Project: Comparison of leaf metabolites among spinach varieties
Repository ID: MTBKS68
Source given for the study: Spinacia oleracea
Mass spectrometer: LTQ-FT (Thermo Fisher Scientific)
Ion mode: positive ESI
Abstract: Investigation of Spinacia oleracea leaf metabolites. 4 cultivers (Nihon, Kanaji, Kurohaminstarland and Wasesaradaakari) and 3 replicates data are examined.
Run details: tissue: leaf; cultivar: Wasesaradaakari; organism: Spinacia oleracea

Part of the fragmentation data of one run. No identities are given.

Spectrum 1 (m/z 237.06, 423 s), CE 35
219.03 | 2
204.96 | 17
204.29 | 7
203.44 | 2
191.15 | 3
186.95 | 7
186.34 | 2
166.07 | 6
119.24 | 3
118.23 | 4
88.28 | 2
87.27 | 54
86.28 | 100

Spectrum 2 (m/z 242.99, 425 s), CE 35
225.11 | 50
215.07 | 13
211.05 | 5
197.05 | 100
185.91 | 8
177.02 | 11
175.67 | 4
168.30 | 4
165.34 | 3
156.26 | 4
151.40 | 6
144.22 | 7
141.38 | 4
129.53 | 6
109.27 | 6
102.31 | 4
88.32 | 4

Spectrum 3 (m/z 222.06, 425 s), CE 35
204.92 | 14
204.06 | 11
186.95 | 100
186.27 | 18
185.25 | 3
169.07 | 10
113.23 | 10

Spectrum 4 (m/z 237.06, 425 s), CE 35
219.07 | 3
205.12 | 9
204.40 | 11
186.99 | 6
177.10 | 2
166.17 | 7
119.26 | 3
118.27 | 6
87.26 | 61
86.26 | 100

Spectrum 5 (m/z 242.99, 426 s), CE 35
225.04 | 72
223.80 | 3
214.85 | 3
214.07 | 4
210.15 | 2
199.39 | 3
197.14 | 100
196.40 | 14
194.63 | 3
189.18 | 5
186.12 | 22
182.26 | 3
178.16 | 11
177.15 | 11
169.24 | 2
167.19 | 6
144.51 | 5
129.29 | 4
128.30 | 9
126.40 | 2
109.19 | 8
77.30 | 3

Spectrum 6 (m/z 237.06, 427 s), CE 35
219.11 | 3
205.08 | 5
204.45 | 3
186.91 | 5
177.27 | 3
166.24 | 4
119.23 | 3
118.20 | 3
88.31 | 2
87.24 | 58
86.27 | 100

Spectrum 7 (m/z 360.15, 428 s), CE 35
350.74 | 3
348.50 | 3
346.13 | 100
345.12 | 81
343.02 | 22
342.37 | 20
331.01 | 23
329.25 | 3
328.14 | 22
324.83 | 61
323.85 | 4
306.77 | 6
305.89 | 2
298.11 | 3
297.18 | 2
288.93 | 4
276.37 | 3
243.75 | 2
198.08 | 4
163.27 | 5
162.58 | 3
145.22 | 3

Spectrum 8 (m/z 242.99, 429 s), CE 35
226.05 | 3
225.05 | 68
220.32 | 4
215.22 | 4
214.27 | 3
207.28 | 4
198.34 | 3
197.11 | 100
196.46 | 11
186.19 | 13
178.22 | 5
177.12 | 8
168.01 | 3
153.02 | 2
140.13 | 3
128.19 | 6
109.16 | 4

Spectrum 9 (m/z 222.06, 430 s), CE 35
204.97 | 24
204.11 | 21
187.13 | 100
186.46 | 45
169.15 | 19
152.26 | 8
113.27 | 15

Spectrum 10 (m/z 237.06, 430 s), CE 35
219.09 | 3
204.65 | 2
191.18 | 2
166.22 | 6
119.27 | 4
118.20 | 3
87.31 | 62
86.31 | 100

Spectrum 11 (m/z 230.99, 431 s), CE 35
215.14 | 3
214.10 | 70
213.08 | 100
212.34 | 47
203.28 | 5
194.40 | 29
189.15 | 18
187.30 | 17
184.78 | 7
171.16 | 5
160.33 | 4
158.08 | 4
157.01 | 9
155.03 | 8
140.61 | 41
126.23 | 14
121.30 | 16
116.31 | 11
110.15 | 6
104.55 | 15

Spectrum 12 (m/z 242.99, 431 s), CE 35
225.04 | 72
220.22 | 3
215.11 | 7
201.98 | 4
197.03 | 100
186.07 | 10
167.87 | 4
153.28 | 2
109.23 | 4

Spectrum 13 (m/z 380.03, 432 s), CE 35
311.94 | 100

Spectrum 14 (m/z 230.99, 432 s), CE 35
214.13 | 6
213.28 | 100
212.58 | 51
202.39 | 33
195.90 | 25
189.15 | 4
187.20 | 7
185.21 | 38
184.26 | 22
158.78 | 11
149.51 | 35
131.31 | 12
128.96 | 18
126.73 | 23
116.24 | 20

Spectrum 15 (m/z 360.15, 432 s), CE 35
351.42 | 3
346.15 | 98
345.19 | 100
344.40 | 8
342.93 | 38
342.10 | 12
331.13 | 32
329.14 | 3
327.88 | 27
324.87 | 38
324.20 | 18
306.85 | 6
297.16 | 8
295.92 | 5
288.77 | 11
288.03 | 2
276.48 | 7
270.34 | 4
251.49 | 2
198.06 | 9
180.09 | 3
145.42 | 2

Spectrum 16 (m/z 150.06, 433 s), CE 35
133.10 | 100
104.19 | 34

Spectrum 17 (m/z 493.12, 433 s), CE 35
477.29 | 15
475.14 | 59
449.06 | 21
446.71 | 8
430.96 | 9
411.29 | 8
405.06 | 5
400.80 | 18
400.14 | 18
395.06 | 71
393.11 | 7
387.28 | 24
363.92 | 7
360.11 | 6
349.23 | 19
344.27 | 10
340.88 | 7
330.82 | 12
319.08 | 11
316.96 | 15
313.35 | 11
301.18 | 18
268.76 | 6
247.08 | 6
226.91 | 7
204.38 | 17
151.19 | 21
150.27 | 100

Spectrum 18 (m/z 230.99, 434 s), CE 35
214.13 | 47
213.04 | 49
203.31 | 70
194.83 | 73
187.16 | 10
185.29 | 95
184.23 | 100
174.39 | 44
171.36 | 37
158.18 | 44
143.18 | 42
130.34 | 29
123.13 | 24
118.50 | 34
89.37 | 29
74.34 | 16

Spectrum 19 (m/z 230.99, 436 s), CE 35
214.17 | 87
212.50 | 100
195.49 | 28
186.20 | 31
185.32 | 17
171.17 | 22
150.35 | 45
70.20 | 77

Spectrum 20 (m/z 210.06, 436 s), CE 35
193.11 | 100
192.47 | 14
175.02 | 7

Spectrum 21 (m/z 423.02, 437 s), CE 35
404.90 | 100
387.05 | 4
360.94 | 10
348.09 | 2
342.99 | 3
327.01 | 9
319.09 | 2
316.94 | 9
230.97 | 9

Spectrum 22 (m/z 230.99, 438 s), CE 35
216.04 | 25
214.35 | 32
201.70 | 26
196.37 | 37
189.24 | 96
186.68 | 100
101.18 | 53

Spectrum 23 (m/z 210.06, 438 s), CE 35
192.93 | 100
175.01 | 6

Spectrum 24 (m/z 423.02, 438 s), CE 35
404.97 | 100
386.90 | 3
361.00 | 9
348.14 | 3
343.12 | 3
327.06 | 6
319.00 | 2
316.93 | 10
261.19 | 3
231.10 | 9

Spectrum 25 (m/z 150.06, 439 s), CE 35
133.14 | 100
104.18 | 33

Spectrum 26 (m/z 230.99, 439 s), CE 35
214.37 | 43
212.66 | 89
195.00 | 59
187.03 | 100
184.27 | 48
171.29 | 23
124.23 | 27
84.47 | 21

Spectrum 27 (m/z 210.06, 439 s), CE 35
192.95 | 100
175.03 | 6

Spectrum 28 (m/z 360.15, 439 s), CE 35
346.01 | 100
345.02 | 82
342.52 | 43
333.21 | 2
331.06 | 18
328.17 | 26
324.91 | 21
324.27 | 15
318.21 | 2
307.60 | 2
306.94 | 5
301.02 | 2
297.20 | 5
289.09 | 7
288.44 | 3
258.56 | 3
198.14 | 6
127.25 | 2

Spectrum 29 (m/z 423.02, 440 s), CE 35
404.89 | 100
386.94 | 3
360.95 | 10
327.15 | 6
316.95 | 6
298.92 | 2
231.01 | 9

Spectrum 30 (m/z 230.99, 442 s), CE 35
186.91 | 65
185.37 | 59
183.99 | 100
159.19 | 16
127.31 | 97
107.10 | 27

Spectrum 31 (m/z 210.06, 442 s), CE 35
192.92 | 100
175.01 | 7

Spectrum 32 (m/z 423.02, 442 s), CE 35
404.97 | 100
387.01 | 2
361.04 | 7
343.09 | 3
327.00 | 11
319.01 | 2
317.01 | 6
299.02 | 2
231.09 | 12

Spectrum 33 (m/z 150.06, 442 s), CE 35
133.13 | 100
104.19 | 34

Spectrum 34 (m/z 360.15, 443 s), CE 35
346.05 | 100
344.99 | 68
343.65 | 3
342.65 | 43
331.20 | 20
329.15 | 4
327.93 | 21
324.89 | 51
324.20 | 5
323.31 | 3
306.66 | 2
297.24 | 3
289.17 | 5
288.37 | 4
276.34 | 2
264.38 | 3
258.43 | 2
180.03 | 2

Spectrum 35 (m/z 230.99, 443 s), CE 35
213.18 | 79
189.35 | 100
185.39 | 79
155.16 | 13
151.42 | 24

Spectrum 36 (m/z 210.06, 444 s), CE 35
192.94 | 100
174.98 | 7

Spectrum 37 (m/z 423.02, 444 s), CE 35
404.95 | 100
360.94 | 6
342.98 | 3
327.13 | 6
316.91 | 8
231.08 | 12

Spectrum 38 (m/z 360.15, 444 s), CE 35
346.05 | 100
345.06 | 86
344.06 | 5
343.05 | 35
342.42 | 38
331.07 | 25
328.18 | 32
324.85 | 81
324.08 | 22
323.13 | 6
315.02 | 3
306.66 | 21
299.43 | 2
297.13 | 7
288.75 | 9
276.87 | 5
264.13 | 2
198.26 | 7
180.93 | 2
180.05 | 5
163.04 | 6
127.18 | 4

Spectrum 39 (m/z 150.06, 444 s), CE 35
133.13 | 100
104.18 | 31

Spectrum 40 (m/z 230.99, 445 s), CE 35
203.31 | 79
186.93 | 72
170.71 | 100
157.02 | 90
145.11 | 70

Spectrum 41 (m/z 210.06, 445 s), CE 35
192.95 | 100
175.09 | 7

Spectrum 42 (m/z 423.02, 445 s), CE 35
404.92 | 100
386.88 | 3
360.98 | 8
342.95 | 3
327.05 | 13
316.95 | 8
299.06 | 2
231.04 | 16

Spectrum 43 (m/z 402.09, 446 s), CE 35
384.64 | 19
383.73 | 49
367.35 | 13
366.18 | 23
353.14 | 6
344.99 | 4
344.00 | 9
338.02 | 6
308.07 | 3
305.25 | 27
304.38 | 50
303.08 | 9
286.38 | 100
282.46 | 19
273.11 | 17
269.23 | 9
256.15 | 10
231.24 | 17
227.36 | 13
173.34 | 11
149.47 | 12
148.85 | 5
137.27 | 5
135.42 | 3

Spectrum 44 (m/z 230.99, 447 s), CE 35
214.30 | 57
213.28 | 56
212.41 | 100
203.03 | 28
184.31 | 53
152.18 | 74
134.30 | 26

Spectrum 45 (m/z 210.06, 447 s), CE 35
192.94 | 100
175.08 | 7

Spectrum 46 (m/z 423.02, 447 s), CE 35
404.93 | 100
386.90 | 7
361.11 | 7
343.11 | 4
327.09 | 11
317.03 | 8
231.01 | 16

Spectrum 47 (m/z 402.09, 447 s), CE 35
392.73 | 24
385.21 | 11
384.07 | 37
383.16 | 37
373.87 | 17
371.90 | 19
354.25 | 29
353.07 | 54
349.11 | 18
341.28 | 19
340.08 | 17
336.29 | 14
305.04 | 23
304.28 | 44
298.36 | 35
292.13 | 13
287.24 | 47
286.17 | 100
271.58 | 10
269.07 | 14
268.44 | 15
249.67 | 12
248.32 | 25
216.35 | 27
205.11 | 14
187.15 | 13
151.24 | 21
149.00 | 59

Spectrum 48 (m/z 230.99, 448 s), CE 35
214.13 | 36
213.02 | 90
211.96 | 100
147.45 | 63
129.21 | 38

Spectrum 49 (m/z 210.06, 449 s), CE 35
192.93 | 100
175.02 | 6

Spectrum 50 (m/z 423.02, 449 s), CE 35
404.97 | 100
386.94 | 4
361.01 | 8
342.96 | 4
327.12 | 9
318.91 | 2
317.08 | 10
231.10 | 16

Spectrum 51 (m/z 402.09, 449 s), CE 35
385.48 | 18
384.78 | 32
384.06 | 67
375.25 | 33
370.01 | 34
367.23 | 28
366.37 | 28
365.43 | 13
359.22 | 23
357.33 | 26
353.41 | 16
340.23 | 11
321.02 | 23
316.10 | 15
311.77 | 28
307.28 | 14
305.34 | 16
304.29 | 43
298.05 | 32
289.21 | 19
286.26 | 100
269.43 | 17
256.26 | 16
205.24 | 17
198.41 | 14
169.44 | 13
116.40 | 14
115.41 | 36
